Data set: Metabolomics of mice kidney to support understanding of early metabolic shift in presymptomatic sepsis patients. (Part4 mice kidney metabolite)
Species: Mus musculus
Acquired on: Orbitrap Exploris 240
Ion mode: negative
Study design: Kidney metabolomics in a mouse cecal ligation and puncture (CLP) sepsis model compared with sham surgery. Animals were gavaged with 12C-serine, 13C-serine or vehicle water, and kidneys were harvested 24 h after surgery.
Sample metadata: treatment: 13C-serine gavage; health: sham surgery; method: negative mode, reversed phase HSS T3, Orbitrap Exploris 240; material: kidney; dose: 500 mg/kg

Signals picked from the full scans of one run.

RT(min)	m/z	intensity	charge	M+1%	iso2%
4.29	516.925	8.1e4	-	-	-
4.29	302.943	6.7e4	-	-	-
4.29	470.919	6.2e4	1	20	-
4.29	190.966	4.4e4	-	-	-
4.29	224.927	4.0e4	-	-	-
4.30	380.886	7.2e4	-	-	-
4.32	251.913	1.3e5	-	-	-
4.32	261.942	1.2e5	-	-	-
4.32	286.188	9.1e4	-	-	-
4.32	73.029	7.8e4	-	-	-
4.32	253.910	4.5e4	-	-	-
4.32	216.944	3.7e4	-	-	-
4.33	241.884	1.7e5	1	27	65
4.33	252.916	5.3e4	1	17	-
4.34	234.927	5.6e4	-	-	-
4.35	231.871	7.5e4	-	-	-
4.35	265.851	4.7e4	-	-	-
4.35	253.965	4.2e4	-	-	-
4.35	275.880	3.9e4	-	-	-
4.36	219.845	2.0e5	-	-	-
4.36	229.874	1.9e5	-	-	-
4.36	180.900	1.5e5	-	-	-
4.36	187.861	7.7e4	-	-	-
4.36	255.822	7.5e4	-	-	-
4.36	326.830	5.6e4	-	-	-
4.36	182.897	5.5e4	-	-	-
4.36	238.858	5.2e4	-	-	-
4.36	189.858	5.0e4	-	-	-
4.36	197.890	4.2e4	-	-	-
4.36	240.855	3.7e4	-	-	-
4.37	221.842	1.4e5	-	-	-
4.37	163.847	1.4e5	-	-	-
4.37	161.850	1.3e5	-	-	-
4.37	209.834	1.1e5	-	-	-
4.37	238.875	1.1e5	-	-	-
4.37	219.863	1.1e5	-	-	-
4.37	187.874	9.1e4	-	-	-
4.37	293.885	8.6e4	-	-	-
4.37	197.808	8.0e4	-	-	-
4.37	257.819	7.3e4	-	-	-
4.37	195.811	6.3e4	-	-	-
4.37	283.856	6.2e4	-	-	-
4.37	213.873	6.1e4	-	-	-
4.37	189.871	6.1e4	-	-	-
4.37	228.846	6.0e4	-	-	-
4.37	265.890	5.8e4	-	-	-
4.37	123.878	5.7e4	-	-	-
4.37	230.843	3.8e4	-	-	-
4.37	240.872	3.8e4	-	-	-
4.37	199.805	3.7e4	-	-	-
4.39	116.929	1.8e5	-	-	-
4.39	137.036	1.6e5	-	-	-
4.39	211.918	6.0e4	-	-	-
4.39	218.067	4.1e4	-	-	-
4.40	341.984	4.7e4	-	-	-
4.40	315.204	4.4e4	-	-	-
4.40	244.130	3.7e4	-	-	-
4.41	325.997	2.8e5	1	11	11
4.41	305.939	1.3e5	-	-	-
4.41	232.931	1.3e5	-	-	-
4.41	315.968	1.1e5	-	-	-
4.41	307.936	7.6e4	-	-	-
4.41	425.922	6.4e4	-	-	-
4.41	334.005	5.9e4	-	-	-
4.41	362.041	5.3e4	-	-	-
4.41	367.000	5.3e4	-	-	-
4.41	185.947	5.3e4	-	-	-
4.41	229.937	5.2e4	-	-	-
4.41	187.109	5.0e4	-	-	-
4.41	352.013	4.4e4	-	-	-
4.41	157.931	4.4e4	-	-	-
4.41	143.952	4.2e4	-	-	-
4.42	483.928	1.4e5	1	37	-
4.42	461.065	1.3e5	-	-	-
4.42	506.063	1.2e5	-	-	-
4.42	188.941	1.1e5	-	-	-
4.42	343.994	1.0e5	-	-	-
4.42	314.960	9.0e4	-	-	-
4.42	370.994	8.7e4	-	-	-
4.42	191.020	5.9e4	-	-	-
4.42	299.919	5.8e4	-	-	-
4.42	175.942	5.4e4	-	-	-
4.42	340.908	4.8e4	-	-	-
4.42	304.932	4.6e4	-	-	-
4.42	396.919	4.5e4	-	-	-
4.42	392.976	4.4e4	-	-	-
4.42	280.999	4.3e4	-	-	-
4.42	248.054	3.8e4	-	-	-
4.42	316.957	3.7e4	-	-	-
4.43	286.189	2.5e5	-	-	-
4.43	336.168	1.3e5	-	-	-
4.43	350.937	6.1e4	-	-	-
4.43	360.966	5.8e4	-	-	-
4.43	352.934	4.9e4	-	-	-
4.43	342.905	3.9e4	-	-	-
4.45	126.881	1.3e5	-	-	-
4.45	128.878	9.0e4	-	-	-
4.46	170.871	1.4e5	-	-	-
4.46	136.910	1.2e5	-	-	-
4.46	205.065	6.2e4	-	-	-
4.46	231.099	4.6e4	-	-	-
4.47	219.863	1.2e5	-	-	-
4.47	172.868	1.0e5	-	-	-
4.47	197.808	1.0e5	-	-	-
4.47	187.874	9.2e4	-	-	-
4.47	267.146	8.2e4	-	-	-
4.47	219.081	8.1e4	-	-	-
4.47	168.836	5.1e4	-	-	-
4.47	306.008	4.2e4	-	-	-
4.47	173.093	3.9e4	-	-	-
4.48	163.847	1.7e5	-	-	-
4.48	161.850	1.5e5	-	-	-
4.48	209.834	1.4e5	-	-	-
4.48	129.867	1.1e5	-	-	-
4.48	238.875	1.1e5	-	-	-
4.48	223.902	9.4e4	-	-	-
4.48	293.885	9.0e4	-	-	-
4.48	303.913	8.4e4	-	-	-
4.48	248.904	8.2e4	-	-	-
4.48	195.811	7.8e4	-	-	-
4.48	133.907	7.7e4	-	-	-
4.48	123.878	7.0e4	-	-	-
4.48	308.162	7.0e4	-	-	-
4.48	170.833	6.9e4	-	-	-
4.48	189.870	6.6e4	-	-	-
4.48	283.856	6.6e4	-	-	-
4.48	265.890	5.7e4	-	-	-
4.48	91.912	5.4e4	-	-	-
4.48	199.805	5.0e4	-	-	-
4.48	285.853	5.0e4	-	-	-
4.48	242.887	5.0e4	-	-	-
4.48	252.916	4.8e4	-	-	-
4.48	226.901	4.6e4	-	-	-
4.48	143.884	4.5e4	-	-	-
4.48	210.879	4.3e4	-	-	-
4.48	240.872	3.9e4	-	-	-
4.48	246.965	3.7e4	-	-	-
4.49	511.793	8.8e4	-	-	-
4.49	122.894	3.7e4	-	-	-
4.51	185.962	2.3e5	-	-	-
4.51	354.178	6.8e4	-	-	-
4.52	134.865	2.9e5	-	-	-
4.52	193.944	2.9e5	-	-	-
4.52	203.973	2.3e5	-	-	-
4.52	219.009	1.9e5	-	-	-
4.52	155.874	1.8e5	-	-	-
4.52	250.911	1.8e5	-	-	-
4.52	231.899	1.7e5	-	-	-
4.52	260.940	1.4e5	-	-	-
4.52	192.936	1.4e5	-	-	-
4.52	305.921	1.4e5	-	-	-
4.52	157.872	1.3e5	-	-	-
4.52	315.950	1.2e5	-	-	-
4.52	235.938	1.1e5	-	-	-
4.52	225.909	1.1e5	-	-	-
4.52	287.916	1.0e5	-	-	-
4.52	136.863	9.8e4	-	-	-
4.52	202.965	9.5e4	-	-	-
4.52	348.895	9.0e4	-	-	-
4.52	195.941	8.6e4	-	-	-
4.52	264.953	8.0e4	-	-	-
4.52	245.967	7.2e4	-	-	-
4.52	254.924	7.0e4	-	-	-
4.52	252.908	6.7e4	-	-	-
4.52	360.895	6.1e4	-	-	-
4.52	191.014	5.6e4	-	-	-
4.52	210.885	4.5e4	-	-	-
4.52	158.975	4.2e4	-	-	-
4.52	383.864	4.0e4	-	-	-
4.52	297.945	3.9e4	-	-	-
4.53	393.893	5.2e4	-	-	-
4.53	469.023	4.8e4	-	-	-
4.53	307.918	4.0e4	-	-	-
4.54	369.099	3.1e5	1	17	-
4.54	468.016	4.1e4	-	-	-
4.55	245.114	2.3e5	-	-	-
4.56	296.956	2.8e5	-	-	-
4.56	313.959	2.3e5	-	-	-
4.56	108.020	1.6e5	-	-	-
4.56	276.899	1.1e5	-	-	-
4.56	303.930	1.0e5	-	-	-
4.56	250.951	9.7e4	-	-	-
4.56	152.023	8.8e4	-	-	-
4.56	341.954	7.3e4	-	-	-
4.56	337.960	7.0e4	-	-	-
4.56	303.913	6.3e4	-	-	-
4.56	278.896	6.3e4	-	-	-
4.56	279.954	6.1e4	-	-	-
4.56	318.938	5.5e4	-	-	-
4.56	150.018	5.5e4	-	-	-
4.56	275.918	5.3e4	-	-	-
4.56	364.981	5.2e4	-	-	-
4.56	154.036	4.8e4	-	-	-
4.56	293.901	4.5e4	-	-	-
4.56	396.881	4.4e4	-	-	-
4.56	298.956	4.2e4	-	-	-
4.56	442.887	4.0e4	-	-	-
4.56	413.884	3.9e4	-	-	-
4.56	288.925	3.7e4	-	-	-
4.56	295.949	3.6e4	-	-	-
